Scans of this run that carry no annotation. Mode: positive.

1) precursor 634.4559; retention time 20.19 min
m/e | Relative
:-: | :-:
119.0881 | 42
133.1007 | 125
135.1144 | 52
147.1163 | 47
201.1643 | 999
202.1657 | 126
207.1570 | 47
219.1701 | 110
221.1541 | 91
267.2072 | 56
269.2177 | 92
271.2289 | 47
285.2201 | 79
289.2212 | 78
299.2014 | 54
301.2112 | 142
301.2569 | 71
303.2284 | 274
304.2353 | 52
317.2148 | 136
319.2412 | 45
359.2585 | 76
360.2665 | 54
564.4585 | 62
581.4172 | 172
582.4318 | 66
599.4247 | 74
619.4288 | 52

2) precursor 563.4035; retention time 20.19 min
m/e | Relative
:-: | :-:
93.0707 | 53
95.0864 | 48
109.0973 | 51
119.0902 | 43
131.0827 | 56
133.1010 | 69
145.1000 | 93
159.1165 | 78
173.1403 | 52
175.1425 | 45
201.1638 | 999
202.1663 | 244
207.1357 | 76
217.1710 | 51
227.1867 | 66
257.2332 | 46
277.1816 | 49
301.2152 | 212
301.3330 | 58
302.2080 | 59
303.2274 | 66
357.2892 | 45
427.2519 | 50
470.4024 | 45

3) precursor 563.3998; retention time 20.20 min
m/e | Relative
:-: | :-:
91.0521 | 52
111.0784 | 47
131.0861 | 64
133.1042 | 79
145.1055 | 65
159.1195 | 85
201.1642 | 999
202.1677 | 104
203.1372 | 46
215.1624 | 42
301.2161 | 149
301.2798 | 57
302.2118 | 59
303.2366 | 104
469.3298 | 51

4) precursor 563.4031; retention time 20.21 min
m/e | Relative
:-: | :-:
133.1016 | 109
145.1052 | 87
159.1136 | 83
173.1313 | 126
201.1628 | 999
202.1632 | 150
207.1426 | 54
207.1794 | 59
245.1837 | 74
263.1900 | 51
285.2194 | 128
301.2137 | 306
303.2374 | 101
345.1229 | 64
469.3658 | 76
471.3707 | 56

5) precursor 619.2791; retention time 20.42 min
m/e | Relative
:-: | :-:
95.0818 | 40
111.0882 | 42
147.0807 | 42
249.2141 | 42
255.2007 | 65
273.2166 | 43
281.1505 | 68
283.2068 | 73
285.2155 | 48
287.2217 | 46
301.0688 | 999
301.2170 | 283
302.0747 | 217
302.2245 | 89
303.2281 | 141
319.1842 | 48
319.2286 | 72
619.2874 | 59

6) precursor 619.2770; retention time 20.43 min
m/e | Relative
:-: | :-:
301.0699 | 999
301.2136 | 321
302.0751 | 172
302.2198 | 62
303.0791 | 40
303.2317 | 68
319.2408 | 49

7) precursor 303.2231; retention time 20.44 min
m/e | Relative
:-: | :-:
73.0621 | 66
79.0537 | 182
81.0690 | 247
91.0546 | 61
93.0680 | 164
95.0845 | 195
105.0725 | 109
107.0924 | 113
109.1009 | 57
119.0850 | 81
121.0995 | 59
131.0834 | 80
133.0999 | 999
134.0988 | 164
147.1152 | 177
155.0841 | 65
159.1125 | 66
159.1394 | 59
161.1469 | 117
171.1165 | 59
181.1351 | 53
185.1283 | 80
199.1446 | 70
207.1410 | 112
209.1734 | 67
211.1461 | 56
247.1639 | 114
286.1941 | 52

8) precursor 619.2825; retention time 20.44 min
m/e | Relative
:-: | :-:
283.2061 | 55
301.0715 | 999
301.2166 | 139
302.0744 | 189
302.2221 | 56
319.2211 | 53
619.2884 | 52

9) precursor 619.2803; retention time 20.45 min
m/e | Relative
:-: | :-:
283.2043 | 48
301.0697 | 999
301.2172 | 219
302.0732 | 149
302.2217 | 62

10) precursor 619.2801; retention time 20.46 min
m/e | Relative
:-: | :-:
283.2039 | 40
301.0698 | 999
301.2141 | 261
302.0725 | 172
302.2210 | 49
319.2252 | 41
619.2874 | 47

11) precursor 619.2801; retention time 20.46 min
m/e | Relative
:-: | :-:
283.2038 | 41
301.0706 | 999
301.2146 | 255
302.0733 | 212
302.2182 | 50
619.2833 | 50

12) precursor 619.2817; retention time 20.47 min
m/e | Relative
:-: | :-:
301.0712 | 999
301.2163 | 201
302.0718 | 149
302.2198 | 42
619.2831 | 41

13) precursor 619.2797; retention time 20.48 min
m/e | Relative
:-: | :-:
301.0703 | 999
301.2159 | 233
302.0725 | 152
302.2198 | 50
619.2841 | 51

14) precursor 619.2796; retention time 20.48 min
m/e | Relative
:-: | :-:
301.0703 | 999
301.2149 | 224
302.0744 | 153
302.2180 | 53
619.2871 | 43

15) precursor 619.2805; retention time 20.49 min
m/e | Relative
:-: | :-:
301.0708 | 999
301.2167 | 174
302.0745 | 144
302.2188 | 62

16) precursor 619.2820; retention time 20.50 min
m/e | Relative
:-: | :-:
301.0710 | 999
301.2146 | 230
302.0742 | 138
302.2157 | 65
619.2844 | 40

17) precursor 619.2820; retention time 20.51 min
m/e | Relative
:-: | :-:
301.0697 | 999
301.2154 | 198
302.0729 | 128

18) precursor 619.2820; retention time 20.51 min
m/e | Relative
:-: | :-:
301.0705 | 999
301.2154 | 187
302.0717 | 181
619.2849 | 42

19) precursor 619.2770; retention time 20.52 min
m/e | Relative
:-: | :-:
283.2029 | 43
301.0701 | 999
301.2141 | 181
302.0730 | 160

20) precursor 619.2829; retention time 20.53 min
m/e | Relative
:-: | :-:
301.0706 | 999
301.2135 | 206
302.0740 | 185
302.2233 | 53
619.2878 | 44

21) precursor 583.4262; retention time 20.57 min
m/e | Relative
:-: | :-:
95.0830 | 50
109.1001 | 44
119.0829 | 50
123.1127 | 58
133.1014 | 104
147.1158 | 135
149.1358 | 57
161.1327 | 54
165.1284 | 82
201.1621 | 48
203.1797 | 999
204.1842 | 141
221.1909 | 314
222.1901 | 47
285.2205 | 48
303.2364 | 352
304.2363 | 203
363.6797 | 41

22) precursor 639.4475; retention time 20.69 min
m/e | Relative
:-: | :-:
127.1110 | 132
133.1019 | 347
134.1017 | 92
147.1201 | 75
149.0432 | 72
187.1469 | 73
201.1336 | 71
217.2051 | 69
245.2199 | 86
248.1682 | 89
255.2103 | 155
271.2027 | 135
272.2466 | 71
273.2266 | 311
275.2074 | 70
283.1989 | 80
289.2077 | 140
299.2097 | 85
301.2128 | 632
302.2353 | 105
303.2299 | 999
304.2344 | 156
317.2123 | 145
319.2261 | 125
335.2239 | 160
440.1867 | 73
579.3912 | 90
619.4635 | 107

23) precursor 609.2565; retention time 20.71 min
m/e | Relative
:-: | :-:
107.0327 | 287
133.1011 | 264
145.1265 | 220
220.1836 | 224
271.2341 | 228
275.1795 | 278
285.2046 | 255
293.1691 | 260
560.3148 | 228
573.3179 | 224
577.2516 | 242
591.2534 | 999
592.2710 | 632

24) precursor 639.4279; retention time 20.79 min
m/e | Relative
:-: | :-:
109.0666 | 59
127.1139 | 86
131.0909 | 61
133.1009 | 175
134.1046 | 60
135.0952 | 64
143.1132 | 71
149.1278 | 76
221.1560 | 79
255.2005 | 158
257.2293 | 64
259.1906 | 56
273.2269 | 218
274.2199 | 115
291.1509 | 53
301.2151 | 329
302.2206 | 104
303.2310 | 999
304.2359 | 143
305.2419 | 77
317.1977 | 70
318.2043 | 80
319.2222 | 129
319.2735 | 100
335.2138 | 77
619.4826 | 70
637.3257 | 54
639.4359 | 54

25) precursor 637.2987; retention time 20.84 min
m/e | Relative
:-: | :-:
109.0995 | 60
131.0816 | 60
133.0973 | 180
161.1368 | 62
193.1214 | 56
271.2043 | 87
273.2224 | 100
275.1916 | 90
285.2289 | 152
299.1925 | 100
300.1956 | 62
301.2155 | 185
302.2162 | 68
303.2319 | 424
304.2339 | 131
313.1183 | 57
316.1992 | 55
317.2040 | 139
319.2240 | 103
393.0784 | 67
525.1895 | 125
581.2394 | 757
582.2396 | 329
583.2413 | 67
591.8237 | 64
601.4554 | 63
602.3953 | 63
637.3057 | 999

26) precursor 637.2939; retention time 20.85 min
m/e | Relative
:-: | :-:
133.1013 | 59
185.1318 | 55
199.1451 | 55
227.1962 | 62
261.0105 | 52
271.2067 | 134
273.2172 | 106
275.2126 | 54
285.2252 | 88
287.2067 | 58
299.1926 | 166
301.2090 | 200
303.2285 | 477
304.2386 | 95
317.2152 | 163
318.2082 | 51
319.2281 | 60
393.0821 | 86
411.1816 | 56
581.2468 | 902
581.4281 | 62
582.2443 | 309
583.2200 | 50
604.4628 | 71
619.4471 | 101
620.4223 | 50
637.3007 | 999

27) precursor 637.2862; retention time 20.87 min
m/e | Relative
:-: | :-:
133.0993 | 181
134.1050 | 110
212.1779 | 97
253.1926 | 126
255.2089 | 124
271.2005 | 201
273.2170 | 217
283.1955 | 108
285.2163 | 169
289.2045 | 117
289.2499 | 147
299.1960 | 235
301.2156 | 347
302.2118 | 160
303.2325 | 530
304.2410 | 199
317.2059 | 415
429.3007 | 102
525.1776 | 119
526.2510 | 102
581.2399 | 999
582.2443 | 300
582.3286 | 176
583.2584 | 110
601.4086 | 126
601.5566 | 106
619.4096 | 212
620.4448 | 160

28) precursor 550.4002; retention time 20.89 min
m/e | Relative
:-: | :-:
93.0697 | 127
107.0867 | 67
133.0983 | 228
135.1156 | 447
151.1160 | 49
203.1898 | 73
285.2197 | 76
301.1921 | 50
303.2307 | 999
304.2319 | 215
305.2274 | 57
425.1818 | 49
454.3330 | 61
455.3616 | 63
458.4672 | 93

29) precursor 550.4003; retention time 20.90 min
m/e | Relative
:-: | :-:
93.0666 | 77
95.0879 | 44
133.1023 | 201
135.1162 | 395
136.1233 | 56
285.2142 | 60
301.2155 | 48
303.2302 | 999
304.2340 | 352
456.3439 | 50

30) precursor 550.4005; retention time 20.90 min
m/e | Relative
:-: | :-:
91.0549 | 41
93.0689 | 135
133.0991 | 236
135.1164 | 358
136.1180 | 57
151.1080 | 42
303.2304 | 999
304.2327 | 347
305.2416 | 54
455.3298 | 41

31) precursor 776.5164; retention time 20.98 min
m/e | Relative
:-: | :-:
283.2096 | 68
285.2124 | 103
301.2122 | 187
303.2272 | 104
363.1872 | 43
389.2621 | 47
598.5717 | 51
603.4396 | 350
604.4413 | 97
605.4327 | 61
605.5110 | 56
621.4511 | 999
621.6484 | 57
622.4510 | 326
622.7014 | 58
623.4468 | 111
658.5161 | 52
681.4742 | 110
682.4829 | 82
704.6287 | 55

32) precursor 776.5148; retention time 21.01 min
m/e | Relative
:-: | :-:
283.2513 | 53
285.2141 | 131
286.2300 | 45
301.2213 | 91
302.2219 | 79
303.2295 | 88
319.2210 | 66
320.2209 | 84
527.3879 | 50
603.4398 | 401
604.4351 | 196
605.3910 | 54
605.4579 | 53
621.4498 | 999
621.9134 | 75
622.4498 | 444
623.4408 | 106
663.4778 | 50
664.4420 | 47
681.4895 | 123
682.4609 | 48
682.6016 | 53
728.0517 | 47

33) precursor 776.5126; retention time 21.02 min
m/e | Relative
:-: | :-:
133.0996 | 48
200.1571 | 69
255.2119 | 50
273.2189 | 75
285.2276 | 89
287.2474 | 53
301.1639 | 56
301.2116 | 158
303.2224 | 132
304.2358 | 47
319.2220 | 67
344.2085 | 45
471.3476 | 60
472.3948 | 54
603.4375 | 469
604.4366 | 95
604.5079 | 64
605.4393 | 77
621.4471 | 999
621.6113 | 104
622.4603 | 474
623.4691 | 43
665.5378 | 45
681.4744 | 75
682.4501 | 46
769.3770 | 55

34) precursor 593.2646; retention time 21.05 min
m/e | Relative
:-: | :-:
133.0969 | 999
203.1851 | 641
237.1941 | 922
575.4559 | 653
591.2669 | 832
591.3997 | 679

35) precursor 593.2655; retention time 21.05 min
m/e | Relative
:-: | :-:
301.2201 | 411
533.2401 | 483
591.2869 | 999

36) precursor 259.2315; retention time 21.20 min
m/e | Relative
:-: | :-:
67.0539 | 253
69.0698 | 172
79.0549 | 223
81.0689 | 572
82.0730 | 69
83.0825 | 86
91.0535 | 136
93.0699 | 375
95.0850 | 999
103.0560 | 57
105.0694 | 403
107.0842 | 560
109.1016 | 322
119.0862 | 364
121.1017 | 99
123.1132 | 112
133.1032 | 333
135.1140 | 56
147.1190 | 269
149.1285 | 70
151.1484 | 115
159.1133 | 65
161.1324 | 186
163.1496 | 209
175.1461 | 74
177.1623 | 64
189.1722 | 91
203.1796 | 169

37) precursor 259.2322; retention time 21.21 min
m/e | Relative
:-: | :-:
67.0552 | 196
69.0684 | 134
71.0859 | 78
77.0369 | 72
79.0540 | 206
81.0689 | 684
83.0843 | 151
91.0544 | 255
93.0705 | 500
95.0863 | 999
96.0888 | 112
105.0689 | 599
107.0864 | 593
108.0933 | 66
109.1018 | 547
119.0842 | 332
121.1010 | 125
133.1014 | 562
135.1174 | 86
137.1368 | 74
147.1171 | 451
149.1280 | 131
151.1442 | 159
161.1326 | 214
163.1480 | 193
175.1482 | 159
189.1623 | 193
203.1794 | 125

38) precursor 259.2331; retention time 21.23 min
m/e | Relative
:-: | :-:
67.0540 | 200
69.0710 | 200
79.0527 | 196
81.0697 | 673
82.0735 | 59
83.0863 | 69
91.0547 | 170
93.0696 | 520
95.0851 | 999
96.0898 | 89
105.0704 | 422
107.0851 | 555
109.1018 | 316
119.0853 | 270
121.0993 | 140
123.1214 | 87
133.1000 | 439
134.1028 | 55
135.1163 | 78
147.1167 | 313
149.1289 | 87
151.1494 | 186
161.1338 | 224
163.1483 | 174
175.1496 | 81
177.1642 | 81
189.1618 | 139
203.1762 | 179

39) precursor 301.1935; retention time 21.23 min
m/e | Relative
:-: | :-:
67.0531 | 72
79.0560 | 73
81.0691 | 49
93.0668 | 158
95.0864 | 117
105.0686 | 229
107.0854 | 153
109.1029 | 106
119.0832 | 218
121.0672 | 66
131.0796 | 100
133.0998 | 999
135.1144 | 106
136.1241 | 56
145.1056 | 100
147.1139 | 154
159.1180 | 164
160.1375 | 54
161.1310 | 87
171.1119 | 71
185.1336 | 136
186.1508 | 51
189.1250 | 68
207.1506 | 86

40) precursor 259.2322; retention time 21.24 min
m/e | Relative
:-: | :-:
67.0540 | 171
69.0704 | 121
79.0532 | 182
81.0703 | 823
82.0717 | 72
83.0849 | 56
91.0562 | 187
93.0693 | 453
95.0853 | 999
96.0863 | 58
105.0697 | 577
107.0856 | 481
108.0906 | 62
109.1004 | 420
119.0881 | 128
121.0989 | 224
123.1170 | 59
133.1007 | 512
135.1183 | 107
137.1310 | 69
147.1154 | 428
149.1309 | 76
151.1459 | 189
161.1319 | 280
163.1502 | 142
175.1478 | 78
189.1638 | 192
203.1854 | 185

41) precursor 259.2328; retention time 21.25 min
m/e | Relative
:-: | :-:
67.0535 | 248
69.0685 | 149
71.0827 | 71
79.0534 | 138
81.0692 | 633
83.0845 | 108
91.0534 | 306
93.0685 | 468
95.0859 | 999
96.0874 | 70
105.0696 | 345
107.0840 | 565
108.0899 | 68
109.1017 | 468
119.0843 | 241
121.0987 | 139
123.1174 | 61
133.1006 | 544
147.1153 | 509
149.1310 | 73
151.1521 | 149
161.1318 | 242
163.1461 | 221
164.1528 | 60
175.1463 | 82
177.1642 | 74
189.1662 | 142
203.1797 | 106

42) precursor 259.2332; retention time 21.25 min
m/e | Relative
:-: | :-:
67.0551 | 187
69.0701 | 125
79.0543 | 95
81.0689 | 823
83.0856 | 75
91.0559 | 190
93.0704 | 409
95.0859 | 999
96.0869 | 97
105.0700 | 519
107.0853 | 504
109.1014 | 322
119.0848 | 273
121.1000 | 99
133.1001 | 610
135.1213 | 150
147.1152 | 338
148.1189 | 79
149.1293 | 186
151.1493 | 180
161.1318 | 252
162.1359 | 81
163.1457 | 240
175.1475 | 104
189.1622 | 168
203.1777 | 170
204.1777 | 86
217.1920 | 72

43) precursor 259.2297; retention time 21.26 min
m/e | Relative
:-: | :-:
67.0544 | 192
69.0701 | 112
79.0544 | 93
81.0692 | 454
91.0551 | 191
93.0707 | 305
95.0851 | 999
96.0887 | 73
105.0699 | 284
107.0874 | 225
109.1006 | 287
119.0856 | 200
121.1040 | 68
123.1122 | 68
133.1014 | 406
135.1135 | 59
137.1275 | 42
147.1160 | 279
149.1349 | 50
151.1454 | 199
161.1348 | 119
163.1469 | 161
175.1448 | 77
189.1619 | 145
203.1788 | 99

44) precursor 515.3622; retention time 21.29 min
m/e | Relative
:-: | :-:
109.1000 | 153
133.1027 | 442
134.1017 | 66
135.1160 | 125
147.1150 | 42
153.1264 | 145
161.1272 | 68
173.1287 | 77
187.1419 | 85
257.2332 | 74
267.2111 | 96
285.2196 | 365
286.2291 | 92
303.2291 | 999
304.2296 | 275
304.3177 | 53
455.3498 | 65
456.3415 | 51
484.7426 | 48

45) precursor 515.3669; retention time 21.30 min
m/e | Relative
:-: | :-:
93.0760 | 48
107.0872 | 70
109.1015 | 112
133.1033 | 376
134.1078 | 49
135.1158 | 174
153.1260 | 184
173.1552 | 40
187.1499 | 104
195.1396 | 83
247.1748 | 51
267.2076 | 108
285.2206 | 545
286.2264 | 170
303.2312 | 999
304.2336 | 382
455.3440 | 47
456.3516 | 49

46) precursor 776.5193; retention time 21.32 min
m/e | Relative
:-: | :-:
273.2093 | 75
285.2145 | 117
285.2560 | 55
301.2131 | 100
302.2084 | 70
303.2209 | 78
319.2188 | 90
359.2517 | 59
379.3180 | 57
583.4716 | 60
585.4648 | 61
603.4365 | 389
603.5306 | 127
604.4593 | 167
605.4437 | 79
606.4371 | 62
621.4491 | 999
622.4513 | 481
623.4170 | 79
623.4630 | 123
681.4777 | 65

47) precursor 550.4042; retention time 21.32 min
m/e | Relative
:-: | :-:
109.1025 | 54
133.0998 | 204
134.1065 | 48
135.1180 | 83
147.1146 | 43
151.1082 | 82
153.1462 | 79
171.1364 | 76
177.0499 | 53
187.1504 | 68
207.1528 | 47
258.1263 | 44
275.1591 | 45
285.2208 | 398
286.2194 | 71
296.3587 | 50
303.2319 | 999
304.2328 | 221
455.3513 | 435
456.3551 | 130
498.3895 | 43

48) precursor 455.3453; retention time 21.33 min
m/e | Relative
:-: | :-:
93.0731 | 67
95.0852 | 137
107.0845 | 127
109.1017 | 465
121.1020 | 44
133.1013 | 863
134.1039 | 109
135.1161 | 363
145.0943 | 46
147.1190 | 135
153.1265 | 116
159.1168 | 77
173.1301 | 85
175.1420 | 44
187.1466 | 338
188.1495 | 80
189.1243 | 75
195.1375 | 65
207.1373 | 117
221.1489 | 51
243.1722 | 56
257.2035 | 63
267.2102 | 123
285.2193 | 452
285.2995 | 53
286.2259 | 87
303.2309 | 999
304.2330 | 198

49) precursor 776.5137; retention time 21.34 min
m/e | Relative
:-: | :-:
133.0978 | 49
283.3289 | 48
285.2184 | 111
301.2115 | 173
302.2238 | 52
303.2212 | 87
603.4382 | 444
604.4481 | 302
605.4348 | 72
621.4534 | 999
622.4507 | 316
622.6226 | 63
623.4420 | 128
664.5096 | 57
681.4545 | 164
776.5250 | 79

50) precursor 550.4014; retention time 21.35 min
m/e | Relative
:-: | :-:
91.0558 | 42
95.0868 | 69
109.1046 | 53
133.0995 | 216
135.1147 | 158
153.1265 | 85
167.1043 | 64
187.1598 | 41
233.1444 | 75
267.2036 | 50
283.3291 | 44
285.2215 | 365
286.2200 | 47
301.2072 | 48
303.2283 | 999
304.2364 | 198
455.3560 | 297
456.3553 | 90

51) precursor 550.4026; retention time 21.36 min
m/e | Relative
:-: | :-:
133.1089 | 173
135.1129 | 112
147.1144 | 60
153.1315 | 66
167.1097 | 57
187.1749 | 64
267.2044 | 58
285.2179 | 500
286.2194 | 119
289.2494 | 56
290.2614 | 55
303.2306 | 999
304.2281 | 267
319.2248 | 54
451.2705 | 65
455.3506 | 232
455.5040 | 60
456.3589 | 88
456.4058 | 75

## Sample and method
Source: Eremophila simulans
MS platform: micrOTOF-Q II
Sample: phylogenetic clade: h12; material: leaf extract; setting: eremean
Dataset: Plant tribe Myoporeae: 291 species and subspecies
